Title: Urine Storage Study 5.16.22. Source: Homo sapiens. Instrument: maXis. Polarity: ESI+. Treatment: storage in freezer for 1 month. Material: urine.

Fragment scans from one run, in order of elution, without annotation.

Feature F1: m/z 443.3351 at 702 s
mz | 123.040 | 179.064 | 181.083 | 193.086 | 237.110 | 309.134 | 443.334
RA | 13 | 4 | 3 | 4 | 5 | 3 | 100

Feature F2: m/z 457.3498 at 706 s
mz | 123.041 | 165.048 | 181.081 | 193.085 | 195.099 | 209.077 | 233.082 | 457.351
RA | 21 | 6 | 6 | 6 | 9 | 7 | 5 | 100

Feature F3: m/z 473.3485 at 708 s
mz | 123.042 | 197.077 | 319.223 | 339.150 | 471.263 | 471.333 | 473.346
RA | 12 | 9 | 5 | 5 | 6 | 10 | 100

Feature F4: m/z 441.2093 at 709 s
mz | 95.046 | 121.064 | 123.040 | 137.057 | 179.067 | 179.103 | 181.085 | 193.082 | 195.099 | 207.095 | 209.074 | 235.132 | 237.109 | 253.105 | 381.189 | 439.229
RA | 42 | 46 | 100 | 34 | 47 | 28 | 37 | 42 | 23 | 24 | 38 | 29 | 35 | 44 | 27 | 51

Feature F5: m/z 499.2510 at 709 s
mz | 123.041 | 137.057 | 139.074 | 163.075 | 181.085 | 183.065 | 197.079 | 209.077 | 223.093 | 235.128 | 237.110 | 253.138 | 255.120 | 295.154 | 367.174 | 497.374
RA | 97 | 87 | 63 | 56 | 100 | 53 | 51 | 97 | 89 | 83 | 59 | 65 | 95 | 61 | 61 | 55

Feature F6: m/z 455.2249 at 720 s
mz | 121.061 | 123.043 | 124.051 | 137.057 | 181.082 | 193.084 | 209.078 | 223.097 | 226.077 | 235.090 | 235.128 | 237.148 | 251.088 | 251.126 | 267.118 | 307.155 | 325.165 | 452.236
RA | 55 | 100 | 39 | 78 | 93 | 47 | 81 | 61 | 36 | 33 | 45 | 43 | 45 | 39 | 51 | 41 | 42 | 33

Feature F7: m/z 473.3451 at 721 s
mz | 123.041 | 179.065 | 181.083 | 197.079 | 207.098 | 209.078 | 223.094 | 255.123 | 473.347
RA | 20 | 5 | 12 | 11 | 8 | 8 | 5 | 6 | 100

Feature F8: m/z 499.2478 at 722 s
mz | 123.039 | 163.071 | 179.063 | 181.083 | 193.086 | 195.096 | 197.078 | 209.075 | 221.113 | 223.094 | 235.126 | 237.109 | 251.090 | 271.116 | 293.134 | 295.153 | 369.200 | 497.248
RA | 100 | 28 | 32 | 91 | 30 | 30 | 46 | 28 | 42 | 39 | 56 | 64 | 29 | 28 | 68 | 35 | 41 | 53

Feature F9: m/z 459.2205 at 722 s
mz | 123.041 | 132.985 | 137.055 | 179.063 | 181.084 | 197.081 | 223.096 | 225.075 | 237.110 | 253.108 | 255.117 | 457.234 | 457.349 | 459.221
RA | 8 | 5 | 6 | 5 | 6 | 9 | 5 | 5 | 5 | 6 | 14 | 7 | 100 | 9
